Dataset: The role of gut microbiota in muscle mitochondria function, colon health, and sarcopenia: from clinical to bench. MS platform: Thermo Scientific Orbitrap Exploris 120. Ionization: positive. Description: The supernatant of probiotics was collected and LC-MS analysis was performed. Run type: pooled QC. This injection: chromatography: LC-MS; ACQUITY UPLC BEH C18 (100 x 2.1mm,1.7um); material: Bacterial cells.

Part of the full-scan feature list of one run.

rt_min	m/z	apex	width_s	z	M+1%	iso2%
3.17	315.1	8.6e5	3	-	-	-
3.17	711.2	6.2e5	3	-	-	-
3.17	333.2	5.7e5	6	1	31	-
3.17	411.2	4.7e5	7	-	-	-
3.18	466.2	6.7e6	3	1	21	-
3.18	428.2	4.9e6	3	1	19	-
3.18	347.2	3.7e6	3	1	18	-
3.18	546.2	3.1e6	3	1	26	10
3.18	385.1	1.5e6	5	1	17	-
3.18	576.3	1.3e6	5	-	-	-
3.18	635.3	1.0e6	5	1	35	-
3.18	351.2	9.2e5	5	-	-	-
3.18	620.3	8.6e5	3	1	33	-
3.18	876.4	8.5e5	3	1	54	16
3.18	332.1	8.4e5	4	-	-	-
3.18	471.3	7.1e5	3	-	-	-
3.18	269.2	5.1e5	3	-	-	-
3.19	1162.6	3.9e6	3	1	55	29
3.19	524.3	1.9e6	3	-	-	-
3.19	750.3	1.7e6	3	-	-	-
3.19	789.3	1.2e6	5	-	-	-
3.19	198.1	1.1e6	5	-	-	-
3.19	387.3	9.5e5	3	1	19	-
3.19	79.1	8.7e5	3	-	-	-
3.19	183.1	8.7e5	3	-	-	-
3.19	437.2	7.7e5	7	-	-	-
3.19	357.2	6.3e5	7	-	-	-
3.19	380.2	5.8e5	4	-	-	-
3.19	852.4	5.7e5	3	1	33	-
3.19	814.5	5.4e5	3	1	56	-
3.19	810.4	4.6e5	3	1	31	-
3.20	751.4	6.9e6	6	1	45	11
3.20	1124.6	6.5e6	3	1	65	22
3.20	303.2	3.3e6	3	1	11	-
3.20	341.1	1.9e6	4	1	13	-
3.20	603.3	1.8e6	5	1	43	-
3.20	74.9	1.1e6	3	-	-	-
3.20	1079.6	1.0e6	4	1	61	-
3.20	1117.6	7.3e5	4	1	62	-
3.20	696.3	5.5e5	3	1	40	-
3.21	245.2	3.1e6	3	-	-	-
3.21	221.1	2.7e6	3	1	10	-
3.21	230.1	2.1e6	4	1	12	-
3.21	184.1	1.1e6	3	-	-	-
3.21	464.2	8.2e5	3	-	-	-
3.23	161.1	4.2e6	3	-	-	-
3.23	525.3	2.9e6	5	1	25	-
3.23	381.2	1.2e6	6	-	-	-
3.23	504.2	1.0e6	5	1	32	-
3.23	127.0	5.3e5	3	-	-	-
3.24	294.2	6.4e6	8	1	11	-
3.24	616.2	3.9e6	3	1	26	11
3.24	563.2	3.4e6	5	1	28	-
3.24	305.1	3.2e6	3	-	-	-
3.24	578.3	2.8e6	3	1	22	-
3.24	276.1	2.6e6	8	-	-	-
3.24	173.1	2.4e6	3	-	-	-
3.24	430.2	2.1e6	3	-	-	-
3.24	691.3	1.4e6	4	1	27	14
3.24	468.2	1.1e6	5	-	-	-
3.24	373.2	1.1e6	7	-	-	-
3.24	422.2	9.2e5	6	-	-	-
3.24	326.2	9.0e5	3	-	-	-
3.24	248.1	8.1e5	5	-	-	-
3.24	613.2	7.4e5	3	-	-	-
3.24	337.2	7.3e5	4	-	-	-
3.24	470.2	6.6e5	5	-	-	-
3.24	371.2	5.0e5	7	-	-	-
3.24	253.1	4.9e5	4	-	-	-
3.24	653.4	4.8e5	3	-	-	-
3.24	167.1	4.7e5	3	-	-	-
3.25	191.1	6.7e6	3	1	6	-
3.25	482.2	6.3e6	5	1	20	8
3.25	306.0	3.3e6	3	-	-	-
3.25	177.1	2.5e6	5	1	5	-
3.25	131.1	2.2e6	3	-	-	-
3.25	277.1	2.0e6	3	-	-	-
3.25	300.1	1.7e6	3	-	-	-
3.25	174.1	1.0e6	5	-	-	-
3.25	315.0	7.5e5	3	-	-	-
3.25	344.0	6.5e5	3	-	-	-
3.25	120.1	6.3e5	3	-	-	-
3.25	104.1	5.7e5	3	-	-	-
3.25	270.1	4.9e5	3	-	-	-
3.26	262.1	2.4e6	3	1	19	3
3.26	157.1	6.5e5	3	-	-	-
3.26	244.1	6.0e5	4	-	-	-
3.27	346.1	6.6e6	3	-	-	-
3.27	326.2	3.3e6	3	1	16	-
3.27	84.3	3.2e6	3	-	-	-
3.27	215.1	2.9e6	5	-	-	-
3.27	88.5	2.2e6	3	-	-	-
3.27	593.2	1.9e6	4	1	36	11
3.27	257.2	1.6e6	3	-	-	-
3.27	414.2	1.6e6	4	1	25	-
3.27	452.2	1.6e6	5	1	23	-
3.27	360.2	1.5e6	3	-	-	-
3.27	272.2	1.5e6	3	1	15	-
3.27	84.4	1.4e6	3	-	-	-
3.27	148.1	1.2e6	3	-	-	-
3.27	366.2	1.0e6	4	-	-	-
3.27	336.2	8.4e5	4	-	-	-
3.27	435.2	7.7e5	7	-	-	-
3.27	562.3	7.3e5	7	-	-	-
3.27	677.3	6.2e5	3	-	-	-
3.27	850.4	6.0e5	3	-	-	-
3.27	274.1	5.8e5	3	-	-	-
3.27	384.0	5.7e5	3	-	-	-
3.27	726.4	5.5e5	3	1	43	-
3.27	661.4	5.5e5	3	-	-	-
3.27	679.9	5.4e5	3	1	62	-
3.27	639.3	5.2e5	3	-	-	-
3.27	660.9	5.1e5	3	-	-	-
3.27	310.1	4.9e5	4	-	-	-
3.27	356.2	4.7e5	11	-	-	-
3.27	680.4	4.6e5	3	-	-	-
3.27	624.3	4.5e5	4	-	-	-
3.28	85.1	5.8e6	4	-	-	-
3.28	780.4	4.3e6	3	1	42	-
3.28	202.1	3.2e6	3	-	-	-
3.28	529.2	3.0e6	2	1	30	-
3.28	1063.5	2.2e6	5	1	57	26
3.28	209.1	2.2e6	5	1	14	-
3.28	608.3	2.1e6	5	1	28	-
3.28	472.2	1.8e6	3	1	29	11
3.28	343.1	1.7e6	9	1	14	-
3.28	528.3	1.6e6	5	-	-	-
3.28	686.4	1.1e6	3	-	-	-
3.28	374.2	1.0e6	8	-	-	-
3.28	88.6	9.0e5	4	-	-	-
3.28	510.2	8.1e5	3	-	-	-
3.28	983.6	7.7e5	3	-	-	-
3.28	592.3	7.4e5	2	-	-	-
3.28	646.4	7.4e5	3	-	-	-
3.28	812.4	6.8e5	2	1	49	-
3.28	84.1	6.6e5	5	-	-	-
3.28	169.3	6.6e5	3	-	-	-
3.28	498.3	5.0e5	3	-	-	-
3.28	630.2	4.9e5	2	-	-	-
3.28	829.4	4.7e5	4	-	-	-
3.30	835.4	1.1e6	5	-	-	-
3.31	795.4	2.0e6	2	-	-	-
3.31	797.5	1.6e6	3	-	-	-
3.31	620.3	1.4e6	6	1	37	-
3.31	431.2	1.3e6	4	1	20	-
3.31	168.1	7.1e5	5	-	-	-
3.31	687.4	4.6e5	5	-	-	-
3.33	280.1	6.2e6	4	1	14	-
3.33	359.3	4.8e6	3	-	-	-
3.33	399.2	4.8e6	2	1	20	3
3.33	594.3	4.4e6	3	1	28	12
3.33	440.2	4.0e6	3	1	21	-
3.33	575.3	3.4e6	3	-	-	-
3.33	329.2	3.3e6	3	1	20	-
3.33	296.1	3.3e6	3	-	-	-
3.33	556.3	3.2e6	3	-	-	-
3.33	262.1	3.1e6	4	-	-	-
3.33	343.2	2.5e6	4	1	21	21
3.33	346.2	1.9e6	5	-	-	-
3.33	582.3	1.8e6	3	-	-	-
3.33	194.1	1.5e6	4	-	-	-
3.33	241.1	1.3e6	3	-	-	-
3.33	328.1	9.8e5	12	-	-	-
3.33	509.2	9.3e5	3	-	-	-
3.33	240.1	8.7e5	3	-	-	-
3.33	305.1	7.5e5	3	-	-	-
3.33	478.2	7.3e5	6	-	-	-
3.33	524.2	7.0e5	3	-	-	-
3.33	367.2	6.9e5	7	-	-	-
3.33	393.2	6.7e5	5	-	-	-
3.33	383.2	6.4e5	5	-	-	-
3.33	613.2	6.1e5	3	-	-	-
3.33	302.2	5.9e5	3	-	-	-
3.33	710.4	5.7e5	3	-	-	-
3.33	679.3	5.4e5	3	-	-	-
3.33	717.3	5.3e5	3	-	-	-
3.33	134.1	5.3e5	3	-	-	-
3.33	285.1	5.1e5	3	-	-	-
3.33	417.2	5.0e5	6	-	-	-
3.33	318.2	4.9e5	4	-	-	-
3.33	338.1	4.9e5	3	-	-	-
3.33	190.1	4.9e5	4	-	-	-
3.33	314.2	4.8e5	6	-	-	-
3.33	483.2	4.6e5	3	-	-	-
3.34	239.1	1.3e6	3	-	-	-
3.34	646.3	9.5e5	5	-	-	-
3.34	195.1	8.8e5	4	-	-	-
3.34	337.2	6.9e5	5	-	-	-
3.34	373.3	6.3e5	3	-	-	-
3.34	653.4	5.5e5	3	1	44	-
3.34	445.2	5.2e5	4	-	-	-
3.35	207.1	4.5e6	3	-	-	-
3.35	360.2	2.7e6	4	1	17	-
3.35	216.1	1.6e6	3	-	-	-
3.35	408.2	1.5e6	8	-	-	-
3.35	644.3	1.5e6	3	1	60	-
3.35	738.4	1.4e6	5	1	55	12
3.35	867.4	9.4e5	3	-	-	-
3.35	829.4	8.5e5	3	1	54	-
3.35	566.2	5.6e5	3	-	-	-
